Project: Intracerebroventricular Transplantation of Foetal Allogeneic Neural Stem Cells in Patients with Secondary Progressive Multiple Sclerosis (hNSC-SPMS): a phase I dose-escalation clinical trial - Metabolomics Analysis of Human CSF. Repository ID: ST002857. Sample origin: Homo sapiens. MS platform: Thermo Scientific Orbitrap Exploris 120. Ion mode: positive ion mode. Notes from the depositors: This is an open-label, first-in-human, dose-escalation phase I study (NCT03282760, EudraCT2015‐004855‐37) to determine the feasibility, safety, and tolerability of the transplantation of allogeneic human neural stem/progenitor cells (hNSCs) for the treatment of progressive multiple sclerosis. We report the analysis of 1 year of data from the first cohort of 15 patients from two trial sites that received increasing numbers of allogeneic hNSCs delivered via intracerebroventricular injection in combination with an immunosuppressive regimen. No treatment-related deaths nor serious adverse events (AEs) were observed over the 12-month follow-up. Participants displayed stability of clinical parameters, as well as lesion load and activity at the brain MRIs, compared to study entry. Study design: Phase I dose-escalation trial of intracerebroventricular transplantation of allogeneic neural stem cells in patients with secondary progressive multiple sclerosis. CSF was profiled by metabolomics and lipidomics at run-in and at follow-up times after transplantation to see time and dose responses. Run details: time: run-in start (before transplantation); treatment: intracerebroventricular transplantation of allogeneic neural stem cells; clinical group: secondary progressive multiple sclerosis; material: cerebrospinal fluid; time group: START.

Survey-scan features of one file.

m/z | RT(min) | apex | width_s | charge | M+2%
463.3032 | 2.55 | 2.8e5 | 1 | 1 | -
623.0572 | 2.55 | 2.7e5 | 1 | 1 | -
691.0447 | 2.55 | 1.6e5 | 1 | - | -
783.1671 | 2.55 | 1.2e5 | 1 | 1 | 55
776.2327 | 2.55 | 1.1e5 | 5 | 1 | -
919.1516 | 2.55 | 8.9e4 | 2 | 1 | 24
713.0266 | 2.55 | 7.6e4 | 1 | - | -
427.2206 | 2.55 | 5.6e4 | 5 | - | -
556.1554 | 2.55 | 5.5e4 | 2 | - | -
501.1077 | 2.55 | 5.3e4 | 1 | - | -
458.3476 | 2.55 | 4.5e4 | 1 | - | -
103.9555 | 2.56 | 5.8e5 | 2 | - | -
419.2769 | 2.56 | 3.4e5 | 2 | 1 | -
105.9537 | 2.56 | 2.8e5 | 5 | - | -
693.1175 | 2.56 | 1.3e5 | 2 | 1 | 38
688.1622 | 2.56 | 1.2e5 | 2 | 1 | 46
554.1763 | 2.56 | 1.1e5 | 6 | 1 | -
523.1829 | 2.56 | 6.8e4 | 2 | - | -
373.2948 | 2.56 | 6.7e4 | 1 | - | -
100.1123 | 2.56 | 5.8e4 | 6 | - | -
396.2801 | 2.56 | 5.4e4 | 2 | - | -
414.3215 | 2.56 | 5.1e4 | 2 | - | -
433.0646 | 2.56 | 5.0e4 | 3 | - | -
399.2143 | 2.56 | 3.9e4 | 2 | - | -
375.2506 | 2.56 | 2.3e5 | 2 | 1 | -
363.2507 | 2.56 | 2.0e5 | 1 | - | -
560.1317 | 2.56 | 1.5e5 | 7 | - | -
493.0426 | 2.56 | 1.3e5 | 1 | - | -
432.0674 | 2.56 | 6.6e4 | 3 | - | -
503.3559 | 2.56 | 4.8e4 | 2 | - | -
809.0848 | 2.56 | 4.3e4 | 4 | - | -
624.8474 | 2.56 | 4.1e4 | 5 | - | -
539.0480 | 2.56 | 1.6e5 | 1 | - | -
110.5219 | 2.56 | 8.4e4 | 2 | - | -
632.1537 | 2.56 | 8.3e4 | 1 | - | -
853.2316 | 2.57 | 1.5e5 | 1 | 1 | 37
459.3295 | 2.57 | 1.0e5 | 1 | - | -
711.1284 | 2.57 | 4.1e5 | 2 | 1 | -
415.3033 | 2.58 | 2.4e5 | 1 | - | -
226.0603 | 2.58 | 1.4e5 | 2 | - | -
243.0711 | 2.58 | 9.6e4 | 1 | - | -
782.5679 | 2.58 | 7.1e5 | 2 | - | -
809.5867 | 2.58 | 4.8e5 | 3 | 1 | -
543.0723 | 2.58 | 4.6e5 | 1 | - | -
73.0465 | 2.58 | 3.6e5 | 2 | - | -
270.9777 | 2.58 | 2.9e5 | 1 | - | -
597.1266 | 2.58 | 2.5e5 | 1 | - | -
191.0709 | 2.58 | 2.4e5 | 2 | - | -
359.0283 | 2.58 | 2.2e5 | 2 | - | -
770.8513 | 2.58 | 1.9e5 | 9 | - | -
249.0585 | 2.58 | 1.8e5 | 2 | - | -
121.4030 | 2.58 | 1.6e5 | 1 | - | -
301.0763 | 2.58 | 1.6e5 | 2 | - | -
341.2662 | 2.58 | 1.5e5 | 2 | - | -
385.2923 | 2.58 | 1.1e5 | 2 | - | -
382.0444 | 2.58 | 1.0e5 | 2 | - | -
151.0242 | 2.58 | 9.6e4 | 2 | - | -
241.0742 | 2.59 | 7.4e5 | 2 | - | -
168.0550 | 2.59 | 6.5e5 | 2 | - | -
713.1069 | 2.59 | 5.4e5 | 1 | - | -
300.0610 | 2.59 | 3.8e5 | 2 | - | -
207.0330 | 2.59 | 3.2e5 | 2 | - | -
150.0445 | 2.59 | 3.1e5 | 2 | - | -
264.0903 | 2.59 | 2.4e5 | 2 | - | -
301.0586 | 2.59 | 2.3e5 | 2 | - | -
517.0502 | 2.59 | 2.3e5 | 1 | - | -
338.1092 | 2.59 | 2.1e5 | 2 | - | -
469.0833 | 2.59 | 2.1e5 | 1 | - | -
174.0401 | 2.59 | 1.9e5 | 2 | - | -
225.0430 | 2.59 | 1.9e5 | 2 | - | -
147.0643 | 2.59 | 1.9e5 | 2 | - | -
169.0347 | 2.59 | 1.7e5 | 2 | - | -
876.5709 | 2.59 | 1.6e5 | 3 | - | -
242.0738 | 2.59 | 1.6e5 | 2 | - | -
375.0953 | 2.59 | 1.5e5 | 2 | - | -
835.6024 | 2.59 | 1.2e5 | 2 | - | -
383.2039 | 2.59 | 1.1e5 | 3 | - | -
150.1277 | 2.59 | 1.1e5 | 2 | - | -
744.8519 | 2.59 | 1.0e5 | 2 | - | -
484.1506 | 2.59 | 6.6e5 | 2 | - | -
508.1892 | 2.59 | 5.1e5 | 2 | 1 | 30
714.1082 | 2.59 | 4.1e5 | 1 | - | -
488.8726 | 2.59 | 1.6e5 | 2 | - | -
207.0869 | 2.59 | 1.2e5 | 2 | - | -
298.3468 | 2.59 | 1.2e5 | 10 | - | -
82.0482 | 2.59 | 8.9e4 | 3 | - | -
906.8257 | 2.59 | 8.7e4 | 3 | - | -
140.0683 | 2.60 | 2.6e5 | 2 | - | -
879.1678 | 2.60 | 1.2e5 | 2 | - | -
852.2305 | 2.60 | 5.9e5 | 1 | 1 | 57
932.2053 | 2.60 | 5.7e5 | 2 | 1 | 43
931.2049 | 2.60 | 5.2e5 | 3 | - | -
918.1540 | 2.60 | 4.1e5 | 2 | 1 | 37
303.2530 | 2.60 | 3.2e5 | 1 | - | -
285.2424 | 2.60 | 2.7e5 | 1 | - | -
782.1889 | 2.60 | 9.8e4 | 5 | - | -
561.1110 | 2.61 | 4.4e5 | 4 | - | -
917.1533 | 2.61 | 4.4e5 | 2 | - | -
283.2244 | 2.61 | 1.8e5 | 1 | - | -
928.2491 | 2.61 | 8.1e4 | 3 | 1 | -
270.2792 | 2.61 | 4.9e5 | 1 | - | -
705.2117 | 2.61 | 1.5e5 | 5 | - | -
563.1083 | 2.61 | 1.2e5 | 2 | - | -
100.1123 | 2.61 | 9.9e4 | 2 | - | -
926.2495 | 2.61 | 7.3e4 | 3 | - | -
431.0681 | 2.61 | 5.3e4 | 2 | - | -
591.3007 | 2.61 | 4.8e4 | 2 | - | -
110.0202 | 2.61 | 5.5e5 | 12 | - | -
69.0446 | 2.61 | 1.4e5 | 13 | - | -
147.9774 | 2.61 | 1.0e5 | 12 | - | -
727.1435 | 2.61 | 5.3e4 | 2 | - | -
113.0711 | 2.62 | 7.4e5 | 1 | - | -
545.0796 | 2.62 | 6.4e5 | 1 | 1 | 22
124.0871 | 2.62 | 5.7e5 | 1 | - | -
540.1240 | 2.62 | 1.9e5 | 1 | 1 | -
523.0976 | 2.62 | 7.6e4 | 2 | - | -
112.0181 | 2.62 | 7.6e4 | 5 | - | -
624.8480 | 2.62 | 5.0e4 | 3 | - | -
688.5212 | 2.62 | 4.7e4 | 2 | - | -
424.3116 | 2.62 | 4.6e4 | 3 | - | -
105.9537 | 2.62 | 3.2e5 | 2 | - | -
649.4505 | 2.62 | 2.1e5 | 2 | 1 | -
340.3575 | 2.62 | 2.1e5 | 4 | - | -
679.4187 | 2.62 | 1.7e5 | 1 | - | -
711.1650 | 2.62 | 1.4e5 | 5 | 1 | -
644.4951 | 2.62 | 1.4e5 | 2 | 1 | -
556.1556 | 2.62 | 1.1e5 | 2 | - | -
225.0429 | 2.62 | 1.0e5 | 2 | - | -
170.0964 | 2.62 | 9.9e4 | 12 | - | -
355.0700 | 2.63 | 7.5e5 | 1 | - | -
103.9555 | 2.63 | 6.4e5 | 3 | - | -
613.1480 | 2.63 | 5.3e5 | 1 | 1 | -
711.1284 | 2.63 | 4.7e5 | 1 | 1 | 40
373.0807 | 2.63 | 2.5e5 | 1 | - | -
600.4686 | 2.63 | 2.5e5 | 2 | 1 | -
657.1123 | 2.63 | 2.2e5 | 1 | 1 | -
447.1004 | 2.63 | 1.7e5 | 2 | - | -
651.1041 | 2.63 | 1.6e5 | 1 | 1 | 53
174.1277 | 2.63 | 1.6e5 | 12 | - | -
356.0691 | 2.63 | 1.4e5 | 2 | - | -
357.0668 | 2.63 | 1.4e5 | 1 | - | -
232.1696 | 2.63 | 1.4e5 | 1 | - | -
778.2119 | 2.63 | 1.2e5 | 2 | 1 | 42
521.1185 | 2.63 | 1.1e5 | 2 | - | -
261.1309 | 2.63 | 8.2e4 | 15 | - | -
706.1729 | 2.63 | 8.1e4 | 2 | - | -
572.1504 | 2.63 | 7.1e4 | 2 | - | -
645.0935 | 2.63 | 7.0e4 | 1 | - | -
75.0998 | 2.63 | 6.2e4 | 5 | - | -
723.1435 | 2.63 | 5.6e4 | 4 | - | -
99.5124 | 2.63 | 5.0e4 | 2 | - | -
576.6248 | 2.63 | 5.0e4 | 2 | - | -
629.0991 | 2.63 | 4.9e4 | 3 | - | -
305.1571 | 2.63 | 4.1e4 | 13 | - | -
599.0884 | 2.63 | 4.1e4 | 1 | - | -
605.4241 | 2.63 | 3.8e5 | 2 | 1 | -
783.1674 | 2.63 | 3.4e5 | 2 | 1 | 53
145.9792 | 2.63 | 2.0e5 | 11 | - | -
89.5068 | 2.63 | 1.4e5 | 4 | - | -
556.1732 | 2.63 | 5.0e4 | 2 | - | -
513.1077 | 2.63 | 4.9e4 | 4 | - | -
361.2221 | 2.63 | 4.5e4 | 6 | - | -
83.0605 | 2.64 | 5.4e5 | 1 | - | -
124.0870 | 2.64 | 5.2e5 | 1 | - | -
423.3083 | 2.64 | 2.4e5 | 4 | - | -
87.0918 | 2.64 | 2.2e5 | 1 | - | -
554.1763 | 2.64 | 1.9e5 | 4 | - | -
649.1247 | 2.64 | 1.1e5 | 1 | - | -
593.1579 | 2.64 | 8.0e4 | 2 | 1 | -
656.2267 | 2.64 | 6.7e4 | 2 | - | -
538.1814 | 2.64 | 6.3e4 | 2 | - | -
651.1230 | 2.64 | 5.2e4 | 2 | - | -
166.0974 | 2.64 | 4.1e4 | 4 | - | -
713.1074 | 2.64 | 2.2e5 | 1 | 1 | -
632.1537 | 2.64 | 1.4e5 | 1 | - | -
638.1097 | 2.64 | 1.2e5 | 1 | - | -
639.1068 | 2.64 | 1.0e5 | 1 | - | -
611.1685 | 2.64 | 6.6e4 | 2 | 1 | -
747.1526 | 2.64 | 5.0e4 | 4 | 1 | -
724.1440 | 2.64 | 4.4e4 | 4 | - | -
701.1381 | 2.64 | 4.0e4 | 1 | - | -
556.4422 | 2.65 | 4.0e5 | 2 | 1 | -
727.2753 | 2.65 | 3.6e5 | 1 | 1 | -
700.3144 | 2.65 | 3.6e5 | 1 | 1 | -
105.9537 | 2.65 | 2.7e5 | 7 | - | -
682.3638 | 2.65 | 1.5e5 | 1 | 1 | -
710.3950 | 2.65 | 9.6e4 | 1 | - | -
795.2627 | 2.65 | 9.1e4 | 1 | - | -
837.1222 | 2.65 | 8.4e4 | 5 | 1 | -
863.2504 | 2.65 | 7.2e4 | 1 | - | -
680.3487 | 2.65 | 5.4e4 | 1 | - | -
579.1051 | 2.65 | 4.2e4 | 2 | - | -
561.3976 | 2.65 | 6.9e5 | 2 | 1 | -
404.2361 | 2.65 | 1.6e5 | 12 | - | -
745.1545 | 2.65 | 1.1e5 | 4 | 1 | -
512.4160 | 2.66 | 6.6e5 | 2 | 1 | 5
83.0605 | 2.66 | 5.3e5 | 2 | - | -
613.1479 | 2.66 | 4.8e5 | 1 | 1 | 35
124.0871 | 2.66 | 4.5e5 | 1 | - | -
657.1122 | 2.66 | 3.1e5 | 1 | 1 | 29
